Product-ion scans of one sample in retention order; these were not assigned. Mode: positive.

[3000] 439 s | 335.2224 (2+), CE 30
- Vs [70-100%]: 89.0598
- S [30-70%]: 133.0859
- M [10-30%]: 73.0289, 80.0547, 102.0674, 120.0808, 177.1141, 199.1255, 221.1383, 241.0862, 255.0654, 299.0919, 317.1028, 318.1963, 318.6980
- W [0-10%]: 58.0420, 68.6960, 86.0965, 87.0442, 90.0631, 124.0807, 131.0702, 132.1019, 155.0993, 164.1050, 177.0995, 181.0649, 205.0976, 209.0603, 226.0627, 243.1519, 256.0701, 273.1118, 415.2539, 459.2802, 503.3076

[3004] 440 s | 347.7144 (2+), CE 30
- Vs [70-100%]: 87.0441
- S [30-70%]: 89.0597, 133.0858
- M [10-30%]: 73.0287, 131.0706, 177.1118
- W [0-10%]: 58.0419, 59.0496, 67.0547, 67.9913, 73.0651, 80.0547, 86.0966, 90.0630, 95.0490, 97.4236, 102.0677, 103.0387, 113.0595, 117.0912, 124.0807, 146.0942, 155.0987, 157.0856, 173.1284, 175.0968, 199.1245, 202.1258, 219.1217, 221.1387, 542.2042

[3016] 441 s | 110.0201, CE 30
- Vs [70-100%]: 69.1119
- S [30-70%]: 57.3972, 69.1082, 73.7888, 85.6263, 87.0398, 94.7122, 97.4263

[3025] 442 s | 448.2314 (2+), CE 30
- Vs [70-100%]: 120.0807
- S [30-70%]: 129.1021
- M [10-30%]: 70.0656, 84.0808, 229.1546, 263.1024, 448.2311
- W [0-10%]: 86.0965, 103.0543, 121.0843, 217.0810, 217.0990, 235.1073, 245.0771, 276.1710, 392.1465, 504.3192, 633.3611, 634.3648, 748.3847

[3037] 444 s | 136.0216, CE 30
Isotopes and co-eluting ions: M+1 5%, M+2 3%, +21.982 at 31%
- Vs [70-100%]: 136.0214
- S [30-70%]: 51.7381, 61.1988, 70.6084, 77.1411, 108.7770

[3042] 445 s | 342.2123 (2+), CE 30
- Vs [70-100%]: 89.0598
- S [30-70%]: 87.0441, 103.0390, 133.0858, 316.1813
- M [10-30%]: 59.0498, 68.9813, 70.0656, 73.0288, 129.0541, 131.0701, 177.1122, 316.6830
- W [0-10%]: 62.8089, 80.0548, 86.0964, 90.0631, 97.4237, 103.0752, 109.0573, 116.0706, 123.6000, 142.9883, 147.0646, 153.0835, 175.0962, 183.1508, 197.1099, 235.1184, 237.1880, 243.1705, 245.9199, 253.5444, 298.1160, 325.1853, 622.4704

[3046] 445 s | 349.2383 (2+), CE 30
- Vs [70-100%]: 89.0598
- S [30-70%]: 133.0858
- M [10-30%]: 73.0290, 87.0441, 177.1122
- W [0-10%]: 57.6624, 59.0498, 69.1005, 70.0659, 71.0857, 75.1809, 80.0549, 86.0967, 90.0630, 97.4260, 98.0602, 102.0675, 124.0810, 131.0706, 131.7397, 134.0893, 155.0992, 157.1341, 180.1389, 199.1249, 212.6245, 221.1389, 318.1979, 321.5560, 495.1371, 496.6517, 531.4089, 606.4335, 632.4212, 635.3873, 652.4088

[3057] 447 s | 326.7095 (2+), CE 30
- Vs [70-100%]: 89.0597
- S [30-70%]: 133.0858
- M [10-30%]: 73.0288, 80.0547, 102.0675, 155.0990, 177.1120
- W [0-10%]: 58.0419, 73.0652, 87.0441, 90.0630, 98.9841, 107.0703, 111.0727, 124.0805, 130.0861, 131.0699, 134.0893, 146.0935, 164.1045, 174.9919, 199.1251, 221.1383, 283.1750, 318.1961, 415.2530, 459.2801, 503.3070

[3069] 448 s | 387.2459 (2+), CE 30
- Vs [70-100%]: 87.0441
- S [30-70%]: 89.0597, 133.0859
- M [10-30%]: 73.0288, 177.1122, 298.1658, 369.7278
- W [0-10%]: 66.1246, 68.5778, 73.0654, 80.0548, 86.0966, 88.0472, 90.0632, 97.4256, 102.0676, 103.0392, 113.0597, 131.0703, 157.0857, 175.0965, 199.1249, 199.6273, 221.1379, 228.6439, 229.6522, 243.1517, 250.6559, 262.2733, 297.1620, 318.1992, 361.2135, 370.2244, 459.2782, 547.3276, 562.3469

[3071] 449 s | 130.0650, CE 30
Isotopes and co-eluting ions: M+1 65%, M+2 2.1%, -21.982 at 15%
- Vs [70-100%]: 69.5508, 97.4242
- S [30-70%]: 52.6978, 54.9859, 76.3692, 105.4594, 109.7017, 117.8521, 126.6844

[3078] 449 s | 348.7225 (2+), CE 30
- Vs [70-100%]: 89.0598
- S [30-70%]: 133.0859
- M [10-30%]: 73.0290, 80.0547, 87.0442, 177.1122, 199.1257, 221.1389
- W [0-10%]: 58.0420, 68.2484, 70.0657, 86.0967, 90.0631, 97.4255, 102.0677, 103.0392, 107.0701, 119.7269, 124.0804, 131.0705, 134.0893, 153.5992, 155.0990, 164.1051, 177.6132, 243.1520, 283.1741, 323.1708, 323.6697, 340.2097, 440.2194, 459.2828, 503.3054, 547.3287

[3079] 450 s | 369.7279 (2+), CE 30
- Vs [70-100%]: 87.0442
- S [30-70%]: 89.0598, 133.0858
- M [10-30%]: 73.0290, 177.1120
- W [0-10%]: 59.0498, 69.0340, 80.0549, 88.0476, 90.0629, 101.0599, 102.0677, 103.0397, 113.0596, 124.0804, 131.0702, 175.0964, 199.1255, 208.9341, 219.1227, 221.1391, 325.1498, 353.1805, 436.5472, 617.7882

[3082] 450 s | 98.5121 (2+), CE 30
- Vs [70-100%]: 81.0702
- S [30-70%]: 79.0547
- M [10-30%]: 55.0549, 87.0041, 113.9638, 131.9736
- W [0-10%]: 56.9428, 57.0343, 57.9355, 65.7364, 70.0656, 71.0496, 72.9375, 88.0042, 90.9476, 96.2556, 119.8379, 141.7522, 148.4982, 157.2754

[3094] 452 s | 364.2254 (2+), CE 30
- Vs [70-100%]: 89.0598
- S [30-70%]: 87.0441, 103.0390, 133.0860, 338.1934
- M [10-30%]: 59.0498, 73.0288, 80.0547, 131.0701, 177.1120, 221.1386, 243.1512, 338.6959
- W [0-10%]: 52.7184, 69.7781, 70.0658, 97.4237, 102.0676, 103.0752, 107.0702, 109.0574, 119.2155, 129.0559, 134.0901, 147.0654, 155.0987, 199.1258, 228.1276, 231.6464, 335.6356, 347.1966, 347.7041, 377.3894, 397.5938, 430.5238, 462.1479

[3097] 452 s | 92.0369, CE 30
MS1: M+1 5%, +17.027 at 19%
- Vs [70-100%]: 52.0188, 89.0021
- S [30-70%]: 51.3043, 56.6731, 62.4819, 70.6049

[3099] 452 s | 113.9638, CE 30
- Vs [70-100%]: 70.3392, 97.4224
- S [30-70%]: 91.5337

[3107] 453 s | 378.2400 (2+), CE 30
- Vs [70-100%]: 86.0967, 87.0442, 89.0598, 120.0807, 233.1656
- S [30-70%]: 103.0393, 133.0858, 261.1594
- M [10-30%]: 68.2407, 68.2447, 70.0657, 72.0812, 73.0290, 80.0548, 95.0493, 97.4231, 107.0492, 121.0649, 177.1122, 213.1594, 221.1374, 255.0663, 299.0297, 335.0212, 340.2090, 378.2352
- W [0-10%]: 59.0499, 79.0548, 114.5238, 135.0443, 185.1637, 220.3041, 231.1712, 261.1831, 452.6371, 492.8137

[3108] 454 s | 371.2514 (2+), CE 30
- Vs [70-100%]: 89.0598
- S [30-70%]: 133.0859
- M [10-30%]: 87.0442, 103.0386, 129.0547, 147.0653, 177.1122, 679.4113, 696.4378
- W [0-10%]: 59.0499, 67.9597, 67.9639, 73.0289, 73.0473, 73.0652, 86.0967, 90.0631, 91.0574, 97.4234, 97.4289, 101.0599, 107.7307, 111.0443, 131.0700, 134.0901, 184.1042, 199.1258, 221.1379, 285.0096, 327.2011, 355.0701, 356.0723, 378.3846, 680.4086, 685.0331, 697.4459

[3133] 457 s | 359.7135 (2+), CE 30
- Vs [70-100%]: 89.0598
- S [30-70%]: 133.0859, 525.2871, 569.3131
- M [10-30%]: 87.0443, 166.0903, 177.1119, 188.1032, 210.1169, 342.2159, 351.1991, 481.2614, 613.3395
- W [0-10%]: 62.9649, 67.0160, 70.0658, 70.6050, 86.0966, 90.0630, 103.2877, 144.0768, 163.6685, 199.1810, 207.1636, 254.1427, 283.1748, 294.0192, 315.4944, 351.6991, 437.2372, 526.2903, 570.3177

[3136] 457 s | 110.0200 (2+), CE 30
- Vs [70-100%]: 59.7548, 70.3048, 76.7821, 86.4579, 91.1631, 95.1849, 119.5102, 209.7261, 215.6771
- S [30-70%]: 79.1072

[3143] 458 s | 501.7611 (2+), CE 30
- Vs [70-100%]: 70.0657, 501.7614
- S [30-70%]: 343.1727, 480.2313
- M [10-30%]: 86.0966, 110.0713, 120.0808, 217.1339, 348.6830, 349.1848, 362.6804, 419.2222, 419.7241
- W [0-10%]: 71.0690, 73.0289, 89.0597, 112.0870, 166.0863, 183.1245, 218.1360, 226.6218, 228.1449, 240.6198, 245.1285, 254.1611, 271.1874, 279.1696, 289.1462, 326.1479, 344.1767, 363.1819, 452.2366, 463.2062, 481.2334, 523.2903, 724.3524

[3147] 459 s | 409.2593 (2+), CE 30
- Vs [70-100%]: 87.0442, 89.0598
- S [30-70%]: 133.0859
- M [10-30%]: 73.0289, 131.0701, 177.1123, 391.7399, 392.2426
- W [0-10%]: 59.0497, 68.2971, 68.3008, 73.0653, 80.0548, 88.0477, 90.0630, 95.0492, 97.4221, 102.0679, 103.0391, 107.0702, 113.0597, 124.0806, 151.0753, 155.0992, 175.0966, 194.0821, 199.1255, 221.1383, 228.6445, 229.6518, 250.6571, 273.6788, 340.2097, 383.2261, 606.3718, 772.4808

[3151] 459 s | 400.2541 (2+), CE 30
- Vs [70-100%]: 87.0442
- S [30-70%]: 89.0598
- M [10-30%]: 73.0289, 133.0860, 383.2285
- W [0-10%]: 59.0498, 86.0966, 101.0597, 103.0392, 117.0912, 120.0812, 131.0704, 147.0651, 177.1120, 207.1127, 219.1234, 221.1378, 327.2016, 355.1962, 384.2332, 400.2564

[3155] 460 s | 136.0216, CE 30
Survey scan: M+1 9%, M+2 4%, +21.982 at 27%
- Vs [70-100%]: 97.4219, 136.0214
- S [30-70%]: 97.4286
- M [10-30%]: 61.7460, 74.8775, 131.0078

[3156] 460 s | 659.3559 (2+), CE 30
- Vs [70-100%]: 229.1549, 659.3571
- S [30-70%]: 228.0980
- M [10-30%]: 120.0807, 129.1022, 147.0763, 157.0609, 175.0715, 226.1554, 333.1403, 493.2906, 985.5727, 1089.5574, 1090.5630
- W [0-10%]: 102.0551, 115.0869, 129.0662, 157.0975, 159.0763, 181.0499, 181.0976, 185.0924, 199.1081, 230.1582, 246.1084, 268.1291, 307.2139, 315.1310, 376.2251, 472.2936, 536.8036, 650.3487, 700.4390, 757.4220, 942.4888, 986.5826

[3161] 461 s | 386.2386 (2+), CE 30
- Vs [70-100%]: 89.0597
- S [30-70%]: 59.0498, 87.0441, 103.0388, 133.0859
- M [10-30%]: 68.4476, 73.0288, 80.0548, 103.0751, 117.0910, 131.0702, 177.1125, 195.1230, 221.1384, 341.2163, 360.2077, 369.2511, 386.2371
- W [0-10%]: 58.0420, 86.0965, 88.0759, 96.0555, 102.0676, 107.0702, 147.0656, 147.1017, 199.1259, 243.1519, 253.1641, 261.1341, 265.1658, 266.0671, 369.2081, 369.2223, 377.7239, 772.4894

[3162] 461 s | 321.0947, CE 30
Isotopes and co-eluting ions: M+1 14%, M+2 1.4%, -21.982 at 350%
- Vs [70-100%]: 321.0946
- W [0-10%]: 70.0657, 139.0125, 233.0789

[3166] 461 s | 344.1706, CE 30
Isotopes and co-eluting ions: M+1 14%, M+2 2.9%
- Vs [70-100%]: 70.0657, 87.0444, 327.2002
- S [30-70%]: 86.0967, 133.0863, 177.0549, 293.2391, 325.2498

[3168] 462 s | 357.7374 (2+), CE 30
- Vs [70-100%]: 89.0597
- S [30-70%]: 133.0858
- M [10-30%]: 73.0288, 80.0546, 86.0966, 102.0675, 177.1121, 221.1382, 340.2092, 340.7110
- W [0-10%]: 58.0420, 68.4744, 73.0651, 87.0441, 90.0630, 97.4243, 107.0699, 117.0912, 124.0807, 131.0705, 134.0891, 146.0933, 155.0988, 177.6137, 178.1154, 199.1253, 199.1792, 199.6273, 221.6404, 227.1751, 243.1515, 265.1643, 283.1755, 341.2130, 459.2775, 503.3063

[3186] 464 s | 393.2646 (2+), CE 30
- Vs [70-100%]: 89.0598
- S [30-70%]: 133.0859
- M [10-30%]: 87.0442, 103.0388, 177.1118, 723.4338, 740.4648
- W [0-10%]: 59.0498, 68.4604, 70.0656, 71.0858, 72.0811, 73.0288, 80.0548, 90.0634, 97.4254, 102.0675, 109.0581, 120.0808, 124.0808, 131.0703, 134.0889, 149.0236, 150.0266, 175.0960, 177.0538, 180.1014, 221.1374, 235.1165, 295.7235, 376.2085, 620.5297, 681.5258, 718.9085, 724.4324, 741.4594

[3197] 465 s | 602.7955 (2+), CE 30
- Vs [70-100%]: 86.0965, 97.4249, 147.0762, 234.1089
- S [30-70%]: 84.0444, 102.0548, 130.0498, 159.0918
- M [10-30%]: 130.0654, 136.0737, 215.1397, 217.0818, 257.1473, 319.6340, 363.1517, 381.4853, 602.7952, 910.2646, 1102.1655

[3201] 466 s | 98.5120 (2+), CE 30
- Vs [70-100%]: 81.0701
- M [10-30%]: 57.9354, 72.9375, 79.0544, 87.0042, 113.9636, 131.9740
- W [0-10%]: 51.3734, 53.0392, 55.0548, 56.9426, 70.0655, 71.0499, 98.5121, 114.3007, 185.8412, 192.3392

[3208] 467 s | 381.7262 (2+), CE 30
- Vs [70-100%]: 89.0598
- S [30-70%]: 133.0859
- M [10-30%]: 87.0441, 166.0906, 177.1126, 188.1032, 210.1165, 232.1290, 373.2133, 525.2900, 569.3137, 613.3402
- W [0-10%]: 67.0162, 73.0291, 73.0651, 90.0632, 99.5599, 107.0704, 131.0703, 134.0891, 144.0771, 178.1158, 187.6122, 188.6046, 221.1380, 254.1420, 283.1746, 364.2285, 372.7377, 373.7157, 481.2625, 526.2921, 570.3161, 614.3474, 657.3660, 745.4058

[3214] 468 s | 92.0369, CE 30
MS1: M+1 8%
- Vs [70-100%]: 52.0189, 89.0020

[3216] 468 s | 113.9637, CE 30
- Vs [70-100%]: 68.0621
- S [30-70%]: 68.0582, 97.4209, 97.4262
- M [10-30%]: 112.0349

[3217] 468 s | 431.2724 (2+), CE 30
- Vs [70-100%]: 87.0441, 89.0597
- S [30-70%]: 133.0858
- M [10-30%]: 131.0704, 177.1121, 413.7529
- W [0-10%]: 68.2530, 73.0289, 80.0548, 86.0965, 88.0476, 90.0633, 97.4241, 102.0676, 113.0598, 124.0807, 155.0990, 157.0854, 175.0968, 206.6313, 221.1392, 228.6443, 229.6507, 243.1516, 250.6569, 251.6648, 316.6971, 404.7458, 405.2483, 414.2577, 564.3557, 591.3674, 608.3859, 650.3922, 696.4333, 772.4935

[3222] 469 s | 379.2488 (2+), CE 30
- Vs [70-100%]: 89.0597
- S [30-70%]: 133.0858, 362.2223
- M [10-30%]: 73.0289, 80.0547, 102.0674, 177.1121, 199.1252, 221.1384, 362.7240
- W [0-10%]: 58.0419, 73.0652, 87.0441, 90.0630, 124.0807, 131.0703, 134.0892, 146.0937, 155.0990, 164.1044, 221.6396, 243.1516, 265.1643, 340.2092, 370.7355, 371.2334, 459.2803, 503.3063, 547.3326

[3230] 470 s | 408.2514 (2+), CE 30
- Vs [70-100%]: 89.0597
- S [30-70%]: 67.7868, 87.0442, 103.0390, 133.0859, 215.1394
- M [10-30%]: 73.0288, 80.0549, 86.0967, 97.4209, 97.4275, 102.0673, 147.0653, 156.1017, 177.1127, 199.1250, 360.2058
- W [0-10%]: 58.0419, 59.0496, 73.0653, 90.0633, 103.0753, 109.0573, 131.0700, 170.1180, 175.0958, 221.1387, 238.3504, 243.1313, 243.1536, 368.7213, 370.9189, 382.2178, 390.7342, 391.2236, 447.5904

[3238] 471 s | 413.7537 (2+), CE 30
- Vs [70-100%]: 87.0442
- S [30-70%]: 89.0598, 133.0859
- M [10-30%]: 59.0497, 73.0288, 177.1119
- W [0-10%]: 70.0656, 73.0653, 80.0548, 90.0632, 101.0596, 102.0674, 103.0390, 107.0703, 113.0597, 117.0909, 131.0701, 137.0598, 155.0994, 157.0860, 175.0959, 179.0706, 199.1255, 221.1392, 239.1480, 283.1774, 397.2086, 606.3715, 782.4653

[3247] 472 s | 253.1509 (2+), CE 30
- Vs [70-100%]: 85.0287
- S [30-70%]: 67.8388, 98.9842, 109.1012, 122.0268, 155.6045, 162.6122, 183.6358, 384.2733
- M [10-30%]: 60.0813, 67.0548, 69.0703, 81.0701, 95.0854, 97.4255, 105.0008, 121.0645, 144.1019, 148.5969, 156.1053, 217.1223, 258.1710, 260.1491, 272.1837
- W [0-10%]: 58.9955, 76.0217, 83.0858, 86.0323, 93.0699, 99.0444, 107.0853, 121.1015, 157.0497, 314.4110, 386.2544, 402.3716

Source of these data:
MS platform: Thermo Scientific Q Exactive Plus
MassIVE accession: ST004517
